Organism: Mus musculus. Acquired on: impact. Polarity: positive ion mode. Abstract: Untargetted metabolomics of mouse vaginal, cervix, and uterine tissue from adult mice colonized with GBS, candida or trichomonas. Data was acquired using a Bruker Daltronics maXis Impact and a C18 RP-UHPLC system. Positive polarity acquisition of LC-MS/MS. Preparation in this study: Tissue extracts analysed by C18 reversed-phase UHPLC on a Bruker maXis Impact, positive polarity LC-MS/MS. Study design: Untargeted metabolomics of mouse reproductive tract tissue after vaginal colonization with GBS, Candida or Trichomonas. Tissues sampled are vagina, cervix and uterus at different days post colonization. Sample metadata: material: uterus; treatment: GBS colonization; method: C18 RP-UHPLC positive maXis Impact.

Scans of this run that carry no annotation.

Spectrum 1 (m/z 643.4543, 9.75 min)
109.0999 = 82
313.2781 = 177
322.8624 = 73
331.1902 = 115
335.2191 = 725
391.2480 = 237
453.3551 = 81
467.3732 = 190
475.3477 = 83
507.3669 = 154
507.4059 = 88
519.3658 = 119
640.4468 = 72
641.4304 = 118
641.4731 = 124
643.4583 = 999

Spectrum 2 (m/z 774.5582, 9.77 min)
86.0969 = 27
125.0001 = 26
146.9816 = 201
184.0731 = 999
185.0766 = 66
186.0780 = 21
226.9506 = 24
575.5057 = 75
597.4828 = 99
721.4747 = 109
770.8506 = 20
771.1765 = 53
771.5223 = 82
772.5289 = 48
774.5601 = 130

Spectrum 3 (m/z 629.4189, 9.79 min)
626.4634 = 304
626.5726 = 342
627.4651 = 999
627.9086 = 274

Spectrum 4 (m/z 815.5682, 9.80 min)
86.0981 = 60
146.9815 = 70
184.0730 = 973
185.0728 = 63
186.0762 = 39
207.9991 = 91
575.5043 = 37
635.4647 = 51
637.4779 = 72
673.5180 = 31
747.4998 = 41
755.5003 = 92
756.5106 = 31
759.4445 = 33
759.5339 = 53
761.4728 = 59
780.5532 = 120
781.5577 = 60
806.5447 = 40
812.5295 = 125
813.5395 = 132
815.5633 = 999

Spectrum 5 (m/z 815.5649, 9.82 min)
86.0981 = 45
146.9817 = 113
184.0731 = 999
185.0757 = 80
207.9965 = 75
597.4906 = 31
629.5414 = 49
635.4632 = 42
637.4812 = 71
721.4887 = 42
755.4926 = 57
756.4995 = 35
757.5137 = 31
759.4453 = 75
759.5396 = 60
761.4667 = 73
780.5571 = 75
806.5639 = 64
807.5602 = 45
812.5292 = 86
813.5560 = 151
815.5645 = 916

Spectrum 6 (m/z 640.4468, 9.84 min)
283.2610 = 60
293.2094 = 38
311.2916 = 25
313.2724 = 88
314.2790 = 27
333.2036 = 40
467.3892 = 29
507.4087 = 33
615.0781 = 36
637.4359 = 27
638.7521 = 189
640.4481 = 999

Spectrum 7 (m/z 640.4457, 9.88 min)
283.2667 = 42
293.2110 = 50
313.2706 = 50
333.2046 = 53
389.2249 = 24
458.8396 = 16
605.4864 = 16
637.4507 = 32
638.7541 = 37
640.4467 = 999

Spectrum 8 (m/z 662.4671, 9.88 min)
173.1176 = 125
195.1000 = 108
405.2252 = 369
467.3750 = 123
489.3546 = 381
490.3589 = 179
659.4882 = 318
660.4192 = 218
660.4951 = 151
662.4608 = 999

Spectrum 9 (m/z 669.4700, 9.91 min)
269.1760 = 83
283.2639 = 781
284.2660 = 141
293.2105 = 101
311.2952 = 870
312.3004 = 187
333.2035 = 758
334.2097 = 181
335.2204 = 977
339.2904 = 487
340.3011 = 118
359.2294 = 64
367.2467 = 94
389.2292 = 516
391.2468 = 610
533.4138 = 180
559.4001 = 153
573.4179 = 80
651.4641 = 175
652.4763 = 71
667.4644 = 81
669.4716 = 999

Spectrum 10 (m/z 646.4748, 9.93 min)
313.2726 = 61
333.2037 = 247
334.2078 = 43
389.2299 = 140
390.2312 = 41
391.2448 = 14
643.4363 = 13
646.4741 = 999

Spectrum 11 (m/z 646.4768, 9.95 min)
293.2114 = 32
313.2726 = 70
333.2042 = 325
334.2051 = 62
335.2137 = 19
389.2300 = 201
390.2326 = 49
391.2402 = 16
642.9103 = 19
643.4460 = 33
644.4155 = 18
646.4753 = 999

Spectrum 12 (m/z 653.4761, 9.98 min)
226.9520 = 6
317.2101 = 108
318.2133 = 22
319.2222 = 7
337.2722 = 22
373.2359 = 57
374.2378 = 13
375.2436 = 6
632.4980 = 6
650.5002 = 10
651.4216 = 6
651.4651 = 9
653.4768 = 999

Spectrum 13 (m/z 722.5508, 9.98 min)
148.9978 = 33
184.0737 = 564
540.4830 = 32
578.5174 = 63
579.5257 = 35
653.4772 = 51
654.4833 = 45
655.4947 = 43
719.5011 = 85
720.5178 = 42
722.5539 = 999

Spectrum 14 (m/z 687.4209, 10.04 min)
184.0728 = 441
312.2956 = 55
683.7931 = 92
684.4794 = 85
684.6526 = 63
685.4476 = 215
687.4193 = 999

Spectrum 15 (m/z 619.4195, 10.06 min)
125.9916 = 36
291.9373 = 40
311.9495 = 36
331.9570 = 79
351.9612 = 76
371.9730 = 36
393.9698 = 173
395.9653 = 65
413.9765 = 102
415.9716 = 133
455.9859 = 211
457.9822 = 43
475.9946 = 226
477.0080 = 45
477.9890 = 358
478.9748 = 45
539.9533 = 47
540.0075 = 999
541.0089 = 88
558.0167 = 290
617.4694 = 61
619.4200 = 352

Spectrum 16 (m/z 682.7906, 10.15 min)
283.2559 = 72
297.2787 = 292
298.2845 = 91
311.2945 = 369
312.2977 = 148
398.3650 = 76
679.4918 = 229
680.4464 = 87
680.4824 = 119
680.5635 = 72
682.7913 = 999

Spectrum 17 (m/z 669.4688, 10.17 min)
158.9644 = 50
226.9515 = 80
283.2639 = 133
284.2638 = 38
311.2938 = 196
333.2011 = 39
667.3655 = 25
667.4490 = 36
667.4903 = 36
669.4699 = 999

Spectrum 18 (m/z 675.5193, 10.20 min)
184.0775 = 31
226.9529 = 66
265.9640 = 54
335.2160 = 91
391.2427 = 46
654.4857 = 33
671.4824 = 38
672.4869 = 287
673.5002 = 329
675.5187 = 999

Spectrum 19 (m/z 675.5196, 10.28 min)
129.9884 = 16
184.0684 = 23
265.9609 = 30
335.2209 = 93
336.2245 = 16
391.2451 = 66
653.4496 = 14
672.1768 = 13
672.3818 = 33
672.4932 = 99
673.3870 = 13
673.4987 = 134
675.5165 = 999

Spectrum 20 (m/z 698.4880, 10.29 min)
158.9630 = 43
184.0738 = 26
226.9513 = 122
311.2908 = 144
312.2966 = 53
359.2243 = 51
362.9343 = 23
629.4714 = 33
630.4790 = 23
631.4998 = 42
696.4592 = 24
696.6432 = 39
696.7947 = 26
698.4897 = 999

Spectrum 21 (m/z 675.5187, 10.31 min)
158.9646 = 19
184.0724 = 32
226.9502 = 38
265.9634 = 45
333.1975 = 31
335.2182 = 101
336.2186 = 30
341.3052 = 21
391.2492 = 55
392.2507 = 16
561.4166 = 15
653.4360 = 19
654.1089 = 19
672.1932 = 20
672.4424 = 27
672.4874 = 24
673.1128 = 22
673.4016 = 21
673.5016 = 426
675.5189 = 999

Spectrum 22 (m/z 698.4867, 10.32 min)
226.9509 = 83
311.2932 = 121
312.2879 = 18
359.2170 = 25
391.2562 = 15
629.4791 = 40
630.4885 = 16
631.4916 = 26
695.5037 = 16
696.6405 = 23
696.7708 = 20
698.4894 = 999

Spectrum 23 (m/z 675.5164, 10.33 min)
129.9871 = 49
184.0733 = 69
226.9504 = 35
265.9626 = 56
333.1992 = 64
335.2173 = 83
336.2250 = 35
341.3076 = 32
389.2298 = 54
391.2469 = 94
653.4496 = 39
671.9498 = 36
672.4662 = 41
672.7883 = 38
673.1263 = 41
673.5021 = 999
675.5166 = 956

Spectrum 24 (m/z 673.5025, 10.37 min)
158.9643 = 34
184.0732 = 53
226.9503 = 56
265.9623 = 61
333.2001 = 74
335.2272 = 48
389.2312 = 75
391.2525 = 34
670.4532 = 43
671.4763 = 83
671.6819 = 51
671.9323 = 37
673.5021 = 999

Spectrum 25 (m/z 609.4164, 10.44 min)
129.9860 = 60
158.9642 = 134
226.9497 = 65
255.2310 = 655
265.9632 = 74
283.2640 = 733
284.2659 = 129
311.2955 = 75
609.4186 = 999

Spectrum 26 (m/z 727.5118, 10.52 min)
146.9827 = 39
184.0690 = 44
648.5588 = 59
725.5214 = 42
727.5125 = 999

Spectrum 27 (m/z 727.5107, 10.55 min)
184.0734 = 46
648.5456 = 38
725.5152 = 50
727.5092 = 999

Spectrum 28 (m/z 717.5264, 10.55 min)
184.0711 = 72
335.2152 = 135
336.2203 = 41
461.2883 = 68
629.4653 = 41
717.5275 = 999

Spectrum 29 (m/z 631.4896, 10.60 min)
90.9779 = 42
158.9638 = 114
226.9496 = 235
313.2708 = 20
319.2251 = 71
320.2214 = 29
362.9189 = 36
375.2484 = 63
628.4067 = 19
628.7559 = 71
629.1021 = 67
629.3754 = 144
629.4370 = 50
629.7720 = 28
631.4921 = 999

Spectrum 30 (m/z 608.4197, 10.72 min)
90.9790 = 35
129.9865 = 171
158.9613 = 103
197.9747 = 115
200.9516 = 40
226.9526 = 103
255.2352 = 137
265.9623 = 184
283.2633 = 132
608.4236 = 999

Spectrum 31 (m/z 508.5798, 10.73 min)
492.5444 = 32
508.5821 = 999

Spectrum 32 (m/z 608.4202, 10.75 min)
90.9762 = 54
129.9861 = 166
158.9644 = 77
197.9728 = 46
200.9512 = 38
226.9497 = 118
255.2318 = 153
265.9639 = 237
283.2648 = 99
311.2929 = 31
608.4214 = 999

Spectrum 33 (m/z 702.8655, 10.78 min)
90.9772 = 46
158.9636 = 204
184.0728 = 85
226.9509 = 999
227.9564 = 32
294.9403 = 68
362.9264 = 139
430.9170 = 41
645.3670 = 96
646.3741 = 38
677.8037 = 25
699.5159 = 29
700.4523 = 33
700.9689 = 44

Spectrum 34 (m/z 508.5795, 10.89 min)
492.5606 = 31
508.5824 = 999

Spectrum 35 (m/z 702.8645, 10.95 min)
90.9784 = 55
158.9639 = 192
184.0733 = 33
226.9510 = 999
227.9537 = 41
265.9618 = 72
294.9417 = 72
362.9275 = 169
430.9086 = 56

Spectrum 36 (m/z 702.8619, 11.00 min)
90.9754 = 55
158.9642 = 192
184.0744 = 57
226.9513 = 999
294.9313 = 22
362.9256 = 168
430.9142 = 46

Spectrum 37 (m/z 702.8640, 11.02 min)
90.9781 = 57
158.9638 = 220
184.0701 = 27
226.9089 = 23
226.9509 = 999
265.9653 = 27
294.9387 = 67
362.9246 = 108
430.9115 = 68

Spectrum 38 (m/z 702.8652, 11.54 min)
90.9780 = 74
158.9633 = 292
226.9509 = 999
227.9532 = 67
265.9629 = 28
294.9369 = 62
362.9265 = 176
430.9153 = 79

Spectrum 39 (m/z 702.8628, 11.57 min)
90.9765 = 73
158.9642 = 187
226.9513 = 999
227.9535 = 34
294.9392 = 47
362.9288 = 127
430.9168 = 35

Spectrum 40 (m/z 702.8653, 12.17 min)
90.9770 = 72
158.9632 = 206
184.0729 = 269
226.9509 = 999
227.9536 = 45
294.9391 = 51
362.9265 = 162
430.9133 = 71
